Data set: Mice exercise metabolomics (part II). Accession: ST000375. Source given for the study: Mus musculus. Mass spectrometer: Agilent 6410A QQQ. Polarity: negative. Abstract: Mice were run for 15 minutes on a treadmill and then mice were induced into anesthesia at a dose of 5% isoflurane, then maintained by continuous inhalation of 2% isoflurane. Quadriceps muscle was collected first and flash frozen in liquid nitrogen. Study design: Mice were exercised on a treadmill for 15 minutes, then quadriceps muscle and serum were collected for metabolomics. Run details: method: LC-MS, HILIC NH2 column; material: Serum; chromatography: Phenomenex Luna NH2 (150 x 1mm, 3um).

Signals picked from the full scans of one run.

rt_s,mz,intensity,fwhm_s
10,345.089,1.1e3,15
10,277.057,6.6e2,14
11,388.825,6.6e2,9
15,136.939,8.9e2,8
15,347.093,6.6e2,24
17,194.908,1.6e3,35
17,180.994,8.4e2,25
17,326.035,7.4e2,6
20,287.914,8.1e2,39
20,211.933,6.6e2,12
21,276.054,7.6e2,23
24,177.045,8.6e2,5
25,274.051,1.2e3,16
25,198.954,7.0e2,26
26,271.089,8.5e2,25
27,250.982,6.7e2,18
28,248.047,1.8e3,27
28,326.030,7.8e2,17
28,327.020,6.6e2,14
29,345.093,1.1e3,15
30,241.219,8.0e2,56
31,190.015,7.2e2,16
32,177.042,1.2e3,50
33,180.991,9.1e2,18
33,272.883,7.0e2,17
34,341.038,8.6e2,11
35,312.910,1.6e3,58
35,271.159,8.4e2,81
36,121.031,1.0e3,49
36,136.935,8.6e2,33
37,211.069,7.6e2,6
37,1033.988,6.7e2,27
38,230.988,1.0e3,39
38,250.046,7.4e2,14
40,225.087,7.4e2,8
41,235.185,9.3e2,10
42,544.965,6.6e2,50
43,162.841,8.8e2,89
43,173.959,6.6e2,67
44,143.108,1.4e3,7
46,134.894,1.6e3,7
46,345.090,1.2e3,36
46,330.087,8.3e2,7
47,271.085,8.1e2,4
48,180.990,7.3e2,12
49,235.181,1.1e3,38
50,209.936,1.4e3,61
50,199.172,9.0e2,14
50,326.026,7.9e2,10
51,329.094,9.0e2,38
51,276.050,6.9e2,16
53,193.054,2.0e3,12
53,330.082,6.6e2,9
54,271.087,8.9e2,31
54,177.045,8.7e2,8
54,253.021,6.6e2,12
55,227.204,1.3e3,18
55,332.918,7.4e2,35
55,211.066,6.9e2,49
56,195.812,2.0e3,70
57,124.010,6.8e2,9
58,284.270,9.5e2,39
58,160.843,8.4e2,7
58,326.031,8.0e2,26
58,144.066,7.3e2,6
60,234.005,8.0e2,28
61,92.929,8.5e2,28
61,594.961,6.7e2,24
62,235.184,8.8e2,23
62,1033.987,7.3e2,48
62,327.021,6.6e2,20
64,276.053,7.0e2,14
65,124.007,9.2e2,6
65,144.066,7.7e2,32
67,180.990,8.8e2,18
67,232.997,7.0e2,14
68,171.140,1.9e3,74
68,326.026,8.4e2,10
68,275.109,6.7e2,10
68,365.032,6.7e2,29
69,234.922,9.8e2,10
69,331.103,6.8e2,10
70,263.056,1.7e3,35
70,280.986,8.9e2,57
70,265.150,7.9e2,68
70,744.953,6.9e2,40
72,316.064,9.5e2,30
72,124.008,8.6e2,36
72,380.978,6.6e2,50
73,250.040,9.6e2,20
73,199.171,9.4e2,50
74,227.202,1.4e3,29
75,345.089,1.4e3,16
75,330.084,7.6e2,25
76,280.985,7.9e2,14
76,331.109,7.0e2,12
77,209.069,1.1e3,68
77,230.988,1.0e3,64
77,250.046,6.9e2,10
78,334.148,7.1e2,28
79,417.073,1.8e3,95
79,286.106,7.4e2,24
80,130.994,1.1e3,56
80,135.972,7.5e2,68
81,241.220,7.2e2,10
82,136.895,8.2e2,11
82,234.928,7.9e2,8
82,262.066,6.9e2,14
84,345.092,1.3e3,22
84,235.184,1.2e3,12
84,855.983,7.1e2,12
85,233.929,1.1e3,9
85,330.086,7.0e2,10
86,314.908,8.7e2,88
86,136.935,8.0e2,24
87,177.041,9.7e2,9
87,180.992,9.3e2,16
87,330.977,8.4e2,20
87,644.960,6.7e2,55
88,336.899,9.2e2,21
89,143.109,1.8e3,74
89,494.970,6.7e2,23
90,160.843,9.7e2,43
90,365.033,7.6e2,32
90,594.965,6.8e2,31
91,190.019,7.4e2,25
92,256.237,1.7e3,86
94,1091.243,1.8e3,10
94,227.204,1.1e3,18
94,316.072,9.1e2,10
94,1164.266,7.3e2,10
95,645.130,1.7e3,8
95,149.012,1.6e3,8
95,91.024,1.4e3,9
95,1089.243,1.4e3,10
95,241.217,8.9e2,18
95,798.159,8.2e2,11
95,265.150,7.6e2,17
95,232.997,6.8e2,7
96,224.030,1.6e3,10
96,166.043,1.1e3,11
96,371.071,9.5e2,8
96,723.145,9.5e2,12
97,371.065,8.1e2,9
97,225.028,7.9e2,11
97,185.155,7.3e2,9
98,208.072,2.0e3,43
98,209.067,9.3e2,10
98,135.974,7.2e2,25
99,544.969,6.6e2,24
100,235.183,1.0e3,11
103,677.360,8.7e2,8
104,288.072,1.7e3,14
104,263.056,1.6e3,24
104,502.251,1.3e3,6
104,326.032,1.1e3,10
104,691.352,8.3e2,12
104,417.180,7.5e2,14
104,318.072,7.4e2,10
105,193.059,1.9e3,11
105,208.075,1.8e3,8
105,329.094,1.5e3,11
105,177.043,1.1e3,19
105,531.281,1.0e3,6
105,458.225,8.4e2,13
105,543.283,8.0e2,4
105,705.354,6.7e2,8
105,465.168,6.7e2,6
106,317.095,1.5e3,11
106,423.098,1.5e3,10
106,661.370,1.2e3,11
106,515.282,1.2e3,18
106,415.178,1.0e3,9
106,115.081,1.0e3,9
106,291.106,9.5e2,7
106,209.070,9.3e2,17
106,306.067,8.1e2,9
106,527.280,7.9e2,7
106,445.225,7.3e2,9
106,505.268,7.3e2,16
106,174.064,7.3e2,13
106,334.145,7.1e2,16
106,350.109,6.8e2,10
106,516.264,6.6e2,8
106,561.300,6.6e2,4
107,390.135,1.7e3,8
107,333.111,1.5e3,9
107,329.099,1.4e3,12
107,431.177,1.2e3,13
107,422.115,1.2e3,12
107,635.355,1.1e3,18
107,488.273,1.1e3,12
107,271.090,1.0e3,16
107,332.101,9.9e2,8
107,372.136,9.2e2,12
107,391.129,8.0e2,7
107,425.094,7.4e2,11
107,367.069,7.1e2,10
107,234.010,7.0e2,8
107,437.113,6.8e2,12
